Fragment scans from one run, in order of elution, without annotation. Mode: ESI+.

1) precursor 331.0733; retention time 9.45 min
peakList = {159.082: 100, 145.066: 83, 315.049: 73, 203.068: 55, 316.061: 38, 270.049: 20, 229.121: 19, 217.083: 18, 189.060: 17, 245.122: 17, 146.090: 14, 191.073: 14, 117.066: 13, 186.060: 13, 131.056: 13, 201.124: 12, 160.082: 11, 69.068: 11, 257.136: 11, 131.084: 11, 157.062: 11, 81.073: 10}

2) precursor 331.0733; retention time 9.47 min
peakList = {315.052: 100, 159.080: 88, 316.061: 65, 145.066: 62, 213.124: 39, 203.076: 35, 189.054: 33, 270.048: 29, 177.055: 29, 245.118: 24, 133.066: 20, 286.042: 20, 71.094: 20, 185.056: 20, 83.086: 19, 313.176: 18, 257.118: 18, 217.088: 17, 185.088: 17, 317.060: 15, 131.088: 14, 227.112: 14}

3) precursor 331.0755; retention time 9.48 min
peakList = {315.049: 100, 159.079: 76, 203.071: 69, 145.066: 50, 270.051: 50, 316.057: 38, 245.116: 32, 229.127: 29, 189.060: 24, 187.129: 21, 286.045: 21, 191.066: 20, 71.087: 19, 287.055: 19, 257.111: 18, 213.127: 18, 302.041: 18, 177.056: 17, 301.028: 16, 132.052: 16, 317.056: 16, 257.152: 15}

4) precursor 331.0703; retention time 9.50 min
peakList = {315.050: 100, 145.065: 76, 316.050: 58, 270.053: 53, 159.083: 51, 203.069: 43, 189.051: 41, 245.113: 34, 171.081: 32, 301.040: 31, 229.127: 29, 217.078: 25, 131.087: 24, 69.070: 24, 173.097: 24, 215.142: 22, 269.212: 19, 213.125: 18, 197.093: 17, 286.032: 17, 178.022: 16, 257.121: 15}

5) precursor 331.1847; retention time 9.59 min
peakList = {313.179: 100, 213.127: 47, 159.083: 34, 314.183: 32, 269.191: 31, 69.068: 27, 257.118: 26, 171.081: 25, 185.101: 21, 145.063: 19, 199.114: 17, 227.140: 16, 131.052: 16, 173.062: 15, 203.070: 15, 217.119: 15, 239.111: 14, 187.079: 13, 201.129: 12, 211.119: 12, 229.089: 12, 109.101: 11}

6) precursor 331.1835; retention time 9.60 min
peakList = {313.182: 100, 213.127: 29, 199.114: 28, 314.184: 23, 171.079: 21, 185.098: 20, 269.187: 20, 191.068: 19, 159.081: 16, 203.071: 15, 145.063: 15, 257.119: 14, 173.059: 14, 147.083: 12, 69.069: 12, 205.091: 11, 229.116: 10, 173.092: 10, 158.067: 9, 187.075: 9, 191.098: 9, 229.088: 9}

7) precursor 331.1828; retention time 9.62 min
peakList = {313.180: 100, 213.128: 26, 269.189: 23, 314.186: 22, 199.114: 20, 191.072: 17, 173.060: 15, 161.097: 13, 205.086: 11, 185.095: 10, 227.140: 10, 171.078: 10, 69.069: 10, 159.082: 10, 147.079: 8, 185.059: 8, 107.082: 7, 243.107: 7, 109.101: 6, 200.113: 6, 203.070: 6, 71.050: 6}

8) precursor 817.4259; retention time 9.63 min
peakList = {331.189: 100, 313.180: 51, 303.196: 24, 332.196: 22, 391.208: 15, 314.183: 14, 373.197: 11, 304.198: 7, 392.218: 6, 374.203: 5, 349.206: 4, 205.086: 3, 409.219: 3, 191.071: 3, 333.193: 3, 331.287: 2, 127.112: 2, 269.183: 2}

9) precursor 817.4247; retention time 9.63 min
peakList = {331.191: 100, 313.179: 55, 303.195: 19, 332.195: 17, 391.219: 14, 314.180: 10, 373.206: 9, 304.200: 5, 392.230: 5, 127.111: 4, 205.085: 3, 333.202: 3, 257.108: 3, 331.320: 2, 191.068: 2, 313.301: 2, 349.191: 2, 392.303: 2, 374.199: 2, 409.227: 2}

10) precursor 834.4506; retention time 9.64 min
peakList = {331.192: 100, 391.214: 46, 332.192: 31, 409.222: 29, 426.249: 20, 303.197: 19, 313.181: 17, 392.226: 11, 373.197: 11, 410.223: 8, 304.186: 7, 314.176: 6, 374.205: 6, 427.258: 5, 333.194: 5, 409.325: 5, 424.223: 3, 663.780: 3, 349.261: 3, 410.313: 3, 127.103: 3}

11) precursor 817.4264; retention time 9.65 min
peakList = {331.190: 100, 313.180: 56, 332.192: 30, 303.195: 26, 314.183: 15, 391.212: 12, 373.202: 8, 373.256: 6, 392.213: 5, 304.202: 4, 333.204: 4, 127.110: 4, 205.087: 3, 349.210: 3, 257.118: 3, 655.645: 3, 409.212: 3, 374.186: 2, 269.197: 2, 315.247: 2}

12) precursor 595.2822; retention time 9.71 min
peakList = {271.133: 100, 289.145: 27, 227.145: 18, 272.136: 12, 290.147: 11, 253.120: 9, 191.069: 8, 85.064: 7, 559.257: 6, 189.051: 6, 228.150: 5, 203.065: 4, 254.125: 4, 541.251: 4, 79.056: 3, 177.059: 3, 229.116: 3, 561.212: 3, 560.283: 3, 291.143: 3, 578.284: 3, 227.223: 3}

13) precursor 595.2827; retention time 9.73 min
peakList = {271.134: 100, 272.136: 33, 289.140: 24, 227.147: 13, 191.071: 8, 253.133: 7, 559.251: 7, 541.258: 7, 85.062: 6, 290.147: 6, 578.262: 5, 577.260: 5, 542.251: 5, 243.143: 5, 562.259: 4, 523.264: 4, 177.049: 4, 254.133: 3, 131.044: 3}

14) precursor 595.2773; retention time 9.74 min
peakList = {271.131: 100, 289.140: 45, 227.144: 15, 253.128: 15, 203.086: 12, 272.139: 11, 199.123: 11, 85.066: 10, 191.078: 9, 560.342: 8, 290.144: 8, 541.284: 8, 559.264: 8, 578.414: 6, 81.070: 6, 131.058: 6}

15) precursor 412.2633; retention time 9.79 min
peakList = {299.200: 100, 175.110: 37, 300.207: 25, 173.099: 24, 127.108: 11, 281.177: 10, 271.198: 9, 241.153: 6, 159.076: 6, 199.129: 6, 201.128: 6, 215.146: 6, 176.117: 6, 225.125: 5, 189.145: 5, 161.097: 5, 171.082: 4, 137.099: 4}

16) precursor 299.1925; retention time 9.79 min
peakList = {286.050: 100, 285.042: 15, 173.101: 14, 258.049: 12, 287.053: 11, 145.101: 10, 127.114: 7, 159.083: 6, 71.049: 6, 227.142: 5, 285.100: 5, 183.111: 5, 181.092: 5, 175.073: 4, 201.085: 4, 241.147: 4, 229.156: 4, 84.036: 4, 143.085: 4, 121.026: 4, 109.065: 3, 199.111: 3}

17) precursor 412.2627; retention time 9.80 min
peakList = {299.205: 100, 175.113: 44, 300.203: 37, 173.096: 16, 281.187: 11, 127.111: 11, 176.117: 11, 271.215: 10, 174.097: 10, 201.118: 8, 239.170: 8, 159.079: 8, 215.141: 7, 272.210: 7, 211.119: 7, 187.118: 7, 144.097: 7, 228.154: 7, 301.194: 6, 214.134: 5}

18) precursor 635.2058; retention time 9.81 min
peakList = {177.055: 100, 131.052: 12, 339.109: 11, 178.060: 9, 279.104: 8, 321.094: 7, 149.059: 3, 340.107: 2, 195.070: 2}

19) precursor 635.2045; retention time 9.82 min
peakList = {177.055: 100, 178.058: 12, 339.109: 10, 131.050: 7, 340.109: 5, 279.103: 4, 321.095: 4, 149.060: 2, 145.025: 2}

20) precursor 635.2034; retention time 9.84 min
peakList = {177.055: 100, 178.059: 15, 131.051: 14, 339.106: 14, 340.113: 4, 321.099: 4, 145.029: 4, 279.100: 3, 149.057: 3}

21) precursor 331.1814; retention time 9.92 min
peakList = {313.181: 100, 159.076: 25, 314.184: 17, 316.057: 15, 199.111: 15, 213.128: 15, 69.068: 15, 171.089: 13, 173.058: 12, 315.201: 10, 191.073: 10, 187.109: 10, 157.063: 10, 185.097: 10, 123.109: 10, 269.198: 9, 225.119: 9, 301.046: 9, 81.070: 8, 229.090: 8, 205.081: 8, 147.083: 8}

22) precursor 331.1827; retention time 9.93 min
peakList = {313.180: 100, 213.125: 57, 159.078: 31, 269.188: 26, 314.183: 25, 199.113: 21, 221.082: 20, 316.060: 20, 185.095: 16, 173.063: 15, 227.146: 15, 205.082: 15, 257.108: 15, 298.045: 14, 191.071: 14, 171.084: 13, 175.074: 12, 173.087: 11, 69.067: 10, 315.057: 10, 201.123: 10, 145.065: 10}

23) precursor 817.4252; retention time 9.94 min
peakList = {331.191: 100, 313.181: 52, 303.196: 25, 373.203: 19, 332.197: 17, 314.185: 14, 391.216: 14, 304.200: 7, 257.121: 6, 374.192: 4, 392.231: 3, 315.155: 3, 410.282: 3, 375.197: 3, 333.199: 2, 205.084: 2, 331.311: 2, 191.070: 2, 457.200: 2, 192.069: 2}

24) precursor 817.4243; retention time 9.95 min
peakList = {331.191: 100, 313.180: 45, 303.196: 24, 332.191: 18, 391.212: 17, 373.202: 12, 314.181: 11, 304.197: 6, 333.206: 3, 374.210: 3, 191.069: 3, 392.217: 3, 257.117: 3, 205.092: 2}

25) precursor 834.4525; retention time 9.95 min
peakList = {331.191: 100, 426.248: 49, 391.215: 42, 313.181: 40, 332.192: 26, 303.195: 21, 409.217: 17, 427.256: 15, 373.195: 12, 392.214: 10, 304.197: 6, 349.202: 5, 374.217: 5, 410.233: 5, 314.183: 5, 257.117: 4, 333.217: 4, 427.323: 4, 127.112: 3, 688.766: 3, 113.097: 3, 393.251: 3}

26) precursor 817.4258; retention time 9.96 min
peakList = {331.190: 100, 313.182: 58, 303.196: 22, 332.193: 22, 391.216: 15, 314.182: 13, 373.197: 12, 127.111: 7, 304.200: 5, 392.202: 3, 205.087: 3, 333.196: 3, 374.203: 3, 349.217: 2, 315.190: 2}

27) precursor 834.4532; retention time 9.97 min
peakList = {331.188: 100, 391.215: 50, 426.248: 40, 313.179: 22, 332.194: 21, 427.248: 19, 409.221: 17, 303.195: 16, 373.202: 15, 392.214: 13, 314.183: 8, 304.195: 5, 428.253: 5, 333.197: 5, 127.111: 4, 205.084: 3, 410.233: 3, 349.206: 3, 426.443: 3}

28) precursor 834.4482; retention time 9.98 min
peakList = {331.193: 100, 391.206: 34, 426.247: 29, 313.177: 22, 332.199: 21, 303.195: 15, 392.230: 12, 427.260: 11, 409.222: 9, 373.203: 9, 304.199: 6, 333.195: 6, 410.243: 5, 391.338: 5, 349.207: 4, 409.357: 4, 295.185: 4, 315.230: 3, 428.252: 3, 426.514: 3}

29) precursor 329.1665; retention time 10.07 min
peakList = {316.058: 100, 315.052: 79, 298.048: 70, 301.036: 35, 273.040: 35, 281.045: 33, 297.039: 20, 299.048: 10, 270.051: 10, 286.046: 8, 317.061: 8, 227.105: 3, 199.112: 3, 274.041: 3, 302.033: 3, 159.083: 3, 269.049: 3, 282.048: 3, 171.080: 2, 121.029: 2, 201.057: 2, 253.050: 2}

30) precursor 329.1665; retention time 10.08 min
peakList = {316.058: 100, 315.051: 82, 298.047: 72, 301.033: 40, 273.038: 39, 281.045: 31, 297.046: 21, 270.053: 11, 317.062: 10, 299.050: 9, 211.113: 6, 286.045: 6, 253.126: 5, 267.173: 4, 302.039: 4, 171.083: 4, 213.126: 4, 282.048: 4, 287.053: 4, 313.188: 4, 225.130: 4, 212.120: 4}

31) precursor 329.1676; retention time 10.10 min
peakList = {316.057: 100, 298.046: 73, 315.050: 68, 273.041: 37, 301.032: 36, 281.045: 23, 297.039: 17, 270.051: 13, 317.063: 9, 253.119: 8, 239.106: 7, 227.105: 7, 267.175: 7, 225.125: 6, 299.058: 6, 213.124: 6, 211.111: 5, 223.124: 5, 274.045: 5, 268.112: 4, 253.046: 4, 229.088: 4}

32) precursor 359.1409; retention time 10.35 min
peakList = {231.067: 100, 95.086: 70, 232.069: 18, 245.085: 16, 346.080: 14, 325.151: 14, 96.087: 12, 67.056: 10, 328.056: 10, 283.090: 10, 327.148: 10, 279.129: 9, 267.113: 8, 331.046: 8, 230.082: 7, 303.053: 7, 257.077: 7, 328.137: 6, 307.125: 6, 268.160: 5, 175.077: 5, 326.189: 5}

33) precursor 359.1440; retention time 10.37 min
peakList = {231.065: 100, 95.087: 65, 325.144: 36, 245.079: 16, 232.068: 16, 244.072: 11, 96.088: 11, 327.120: 8, 346.092: 8, 265.121: 8, 309.124: 7, 307.162: 7, 326.155: 6, 257.133: 6, 247.082: 5}

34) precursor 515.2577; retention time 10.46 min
peakList = {297.184: 100, 315.198: 50, 229.122: 25, 298.187: 20, 255.178: 18, 269.187: 17, 241.139: 16, 227.144: 14, 255.137: 13, 256.170: 12, 203.079: 11, 316.205: 11, 479.249: 10, 213.136: 9, 187.075: 9, 299.194: 8, 269.235: 8, 279.185: 8, 461.227: 6, 158.095: 6, 185.060: 6, 202.086: 6}

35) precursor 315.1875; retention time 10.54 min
peakList = {215.143: 100, 159.080: 63, 161.096: 55, 173.094: 54, 189.090: 39, 271.206: 34, 147.083: 31, 229.156: 29, 175.076: 29, 187.110: 27, 201.133: 25, 187.075: 24, 160.085: 24, 201.095: 20, 133.063: 19, 175.108: 18, 145.063: 17, 171.079: 15, 217.090: 14, 213.137: 14, 185.106: 13, 216.151: 13}

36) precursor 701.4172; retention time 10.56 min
peakList = {315.197: 100, 333.207: 80, 316.199: 21, 334.211: 18, 335.206: 2, 317.206: 2}

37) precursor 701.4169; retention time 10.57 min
peakList = {315.195: 100, 333.206: 84, 316.199: 22, 334.210: 18, 335.215: 3}

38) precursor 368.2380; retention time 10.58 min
peakList = {315.196: 100, 333.210: 53, 271.206: 38, 316.200: 21, 215.144: 18, 334.213: 13, 189.097: 12, 272.207: 10, 201.129: 9, 231.104: 7, 259.199: 6, 216.148: 6, 190.093: 5, 219.099: 5, 257.158: 4, 161.096: 4, 201.086: 4, 259.133: 4, 246.124: 4, 197.158: 3, 202.126: 3, 203.065: 3}

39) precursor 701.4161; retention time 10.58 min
peakList = {315.197: 100, 333.206: 88, 316.198: 22, 334.210: 17, 271.204: 2}

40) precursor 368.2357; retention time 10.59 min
peakList = {315.194: 100, 271.204: 56, 333.207: 55, 334.211: 25, 215.147: 23, 316.199: 22, 189.092: 13, 201.123: 11, 272.205: 10, 161.098: 8, 245.113: 7, 216.143: 7, 259.133: 6, 203.063: 6, 229.154: 6, 231.102: 5, 190.134: 5, 151.069: 5, 217.085: 5, 187.111: 5, 257.164: 4, 191.066: 4}

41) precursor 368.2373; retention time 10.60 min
peakList = {315.196: 100, 333.204: 67, 271.205: 43, 316.203: 22, 215.141: 22, 334.212: 15, 189.094: 14, 201.130: 11, 272.207: 11, 231.103: 8, 203.112: 6, 216.148: 6, 217.093: 5, 259.137: 5, 271.282: 5, 175.081: 4, 297.183: 4, 161.098: 4, 245.102: 4, 203.073: 4, 225.126: 4, 173.096: 3}

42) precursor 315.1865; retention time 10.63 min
peakList = {215.142: 100, 161.096: 76, 159.080: 71, 189.090: 57, 173.097: 54, 201.128: 45, 147.080: 36, 145.065: 29, 187.115: 24, 217.087: 23, 189.121: 23, 175.115: 20, 69.069: 20, 229.160: 20, 175.075: 19, 216.146: 17, 160.086: 16, 271.204: 15, 187.076: 15, 201.092: 15, 185.094: 15, 161.061: 14}

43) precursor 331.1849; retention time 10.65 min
peakList = {271.202: 100, 315.200: 78, 215.143: 75, 201.125: 51, 173.096: 27, 189.099: 26, 229.159: 25, 159.080: 22, 161.097: 18, 217.088: 17, 175.109: 16, 187.111: 16, 216.148: 16, 203.101: 16, 145.064: 14, 203.083: 13, 245.112: 13, 259.145: 12, 272.216: 11, 316.204: 11, 231.104: 10, 243.136: 10}

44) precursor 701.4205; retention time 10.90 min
peakList = {315.195: 100, 333.206: 63, 316.198: 25, 334.211: 13, 317.199: 2, 335.210: 2, 351.213: 2}

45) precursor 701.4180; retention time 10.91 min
peakList = {315.195: 100, 333.207: 61, 316.199: 23, 334.211: 17, 335.217: 3, 271.206: 3}

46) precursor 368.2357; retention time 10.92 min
peakList = {315.195: 100, 333.207: 51, 271.205: 41, 189.089: 27, 215.144: 20, 316.195: 18, 334.207: 15, 272.206: 11, 231.102: 9, 161.093: 8, 201.131: 8, 259.134: 8, 187.077: 6, 216.146: 6, 317.199: 5, 190.090: 5, 203.104: 5, 205.085: 4, 229.157: 4, 245.115: 4, 187.115: 4, 259.205: 4}

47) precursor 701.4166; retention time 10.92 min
peakList = {315.196: 100, 333.208: 64, 316.198: 21, 334.209: 15}

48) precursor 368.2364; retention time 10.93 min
peakList = {315.196: 100, 271.205: 55, 333.208: 54, 316.196: 30, 215.145: 25, 189.091: 22, 272.206: 14, 334.209: 13, 201.124: 11, 161.100: 11, 259.132: 11, 231.102: 11, 245.121: 10, 216.148: 7, 203.073: 6, 175.076: 6, 187.119: 5, 229.159: 4, 191.067: 4, 217.084: 4, 187.075: 4, 241.118: 3}

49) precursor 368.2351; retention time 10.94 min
peakList = {315.196: 100, 271.206: 51, 333.206: 48, 316.200: 28, 215.145: 16, 189.089: 14, 334.205: 13, 231.100: 10, 272.210: 10, 259.129: 9, 201.125: 9, 245.113: 7, 161.096: 6, 231.133: 6, 259.200: 5, 159.084: 5, 175.101: 4, 203.078: 4, 187.072: 4, 316.297: 3, 217.085: 3, 260.207: 3}

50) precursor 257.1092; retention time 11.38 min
peakList = {239.107: 100, 171.080: 77, 215.070: 57, 193.102: 32, 183.115: 27, 211.109: 25, 240.108: 24, 168.093: 17, 172.084: 12, 196.094: 11, 155.084: 11, 165.066: 10, 195.114: 9, 216.076: 8, 197.059: 7, 153.067: 6, 169.095: 6, 257.113: 6, 213.125: 5, 169.057: 5, 239.221: 4, 181.104: 4}

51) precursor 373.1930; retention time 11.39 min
peakList = {239.106: 100, 257.116: 75, 109.101: 72, 95.085: 55, 217.088: 54, 191.069: 45, 171.083: 34, 231.103: 29, 295.170: 24, 203.071: 19, 313.181: 18, 243.101: 17, 213.127: 17, 258.119: 16, 81.069: 16, 215.072: 15, 240.112: 15, 205.087: 14, 69.070: 13, 159.080: 13, 225.123: 13, 243.140: 13}

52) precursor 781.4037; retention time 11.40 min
peakList = {257.117: 100, 313.180: 88, 373.202: 45, 258.119: 23, 314.185: 17, 109.101: 16, 374.205: 15, 317.138: 13, 317.174: 11, 331.186: 10, 191.074: 10, 355.194: 9, 239.109: 9, 295.169: 9, 271.128: 8, 607.343: 6, 205.082: 6, 217.081: 6, 229.076: 6, 95.086: 6, 356.198: 4, 203.075: 4}

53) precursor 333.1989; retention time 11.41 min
peakList = {227.143: 100, 269.190: 78, 159.079: 32, 315.193: 30, 297.186: 27, 213.127: 20, 305.129: 17, 228.146: 17, 287.202: 15, 257.191: 15, 279.157: 13, 241.185: 13, 131.086: 12, 270.198: 12, 185.095: 11, 298.186: 10, 157.064: 10, 245.109: 9, 241.120: 7, 171.093: 7, 211.107: 7, 255.141: 7}

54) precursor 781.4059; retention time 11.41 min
peakList = {257.118: 100, 313.181: 75, 373.205: 35, 258.122: 18, 355.192: 13, 109.101: 12, 314.184: 12, 191.072: 10, 317.180: 9, 203.067: 9, 331.188: 9, 374.206: 9, 317.140: 8, 217.091: 7, 271.129: 7, 239.109: 6, 95.084: 5, 625.359: 5, 205.082: 5, 295.175: 5, 607.341: 4, 229.083: 4}

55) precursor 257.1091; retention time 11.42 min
peakList = {239.107: 100, 171.080: 83, 215.070: 56, 193.102: 28, 211.111: 22, 183.117: 21, 240.109: 19, 172.086: 11, 168.096: 11, 196.088: 10, 197.060: 9, 216.075: 6, 195.117: 6, 181.098: 5, 181.064: 5, 155.082: 5, 212.117: 5, 180.095: 4, 165.069: 4, 169.099: 4, 194.105: 4, 183.077: 3}

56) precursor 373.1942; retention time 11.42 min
peakList = {239.106: 100, 171.081: 34, 257.117: 33, 213.127: 15, 240.111: 14, 109.100: 11, 215.070: 9, 295.171: 7, 95.085: 7, 195.117: 6, 203.072: 6, 217.091: 6, 258.120: 6, 172.082: 6, 231.098: 5, 211.112: 5, 225.128: 4, 191.071: 4, 159.079: 4, 267.179: 3, 296.166: 3, 243.101: 3}

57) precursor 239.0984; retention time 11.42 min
peakList = {168.094: 100, 183.117: 74, 193.100: 60, 181.063: 45, 211.110: 41, 196.089: 41, 155.089: 32, 153.071: 29, 169.100: 29, 197.056: 20, 169.060: 20, 142.076: 19, 181.098: 14, 183.077: 14, 181.122: 13, 141.068: 12, 178.074: 12, 194.105: 11, 167.079: 11, 165.072: 10, 105.072: 10, 182.070: 10}

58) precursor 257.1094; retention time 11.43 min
peakList = {239.106: 100, 171.080: 82, 215.070: 48, 193.101: 24, 183.116: 22, 211.112: 19, 240.111: 17, 168.092: 11, 196.087: 9, 172.083: 9, 197.060: 9, 216.074: 8, 195.114: 5, 181.066: 5, 169.066: 5, 155.086: 5, 180.094: 4, 212.116: 4, 194.102: 4, 184.117: 3, 165.070: 3, 153.068: 3}

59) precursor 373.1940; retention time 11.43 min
peakList = {239.107: 100, 171.080: 36, 257.118: 28, 240.110: 19, 213.125: 12, 215.071: 8, 295.170: 6, 195.114: 6, 258.122: 5, 109.101: 5, 172.084: 4, 191.071: 4, 225.126: 4, 217.086: 4, 313.184: 3, 211.116: 3, 267.173: 3, 231.102: 2, 214.133: 2, 95.086: 2, 243.103: 2}

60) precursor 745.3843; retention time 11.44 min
peakList = {257.118: 100, 317.139: 39, 373.203: 37, 355.189: 28, 313.180: 20, 258.122: 19, 374.204: 12, 239.105: 10, 356.193: 8, 295.167: 7, 318.144: 5, 191.068: 5, 607.343: 4, 314.187: 4, 213.127: 4, 271.137: 4, 205.083: 4, 589.344: 3, 240.110: 3, 421.271: 3, 393.248: 2, 267.177: 2}

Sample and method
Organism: Eremophila mitchellii
Mass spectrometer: micrOTOF-Q II
Preparation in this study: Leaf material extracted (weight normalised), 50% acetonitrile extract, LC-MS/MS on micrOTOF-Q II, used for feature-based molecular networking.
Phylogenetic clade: h
Setting: widespread
Material: leaf extract
Study: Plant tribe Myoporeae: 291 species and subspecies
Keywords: Eremophila, Scrophulariaceae, Myoporeae, diterpenoid, serrulatane, viscidane
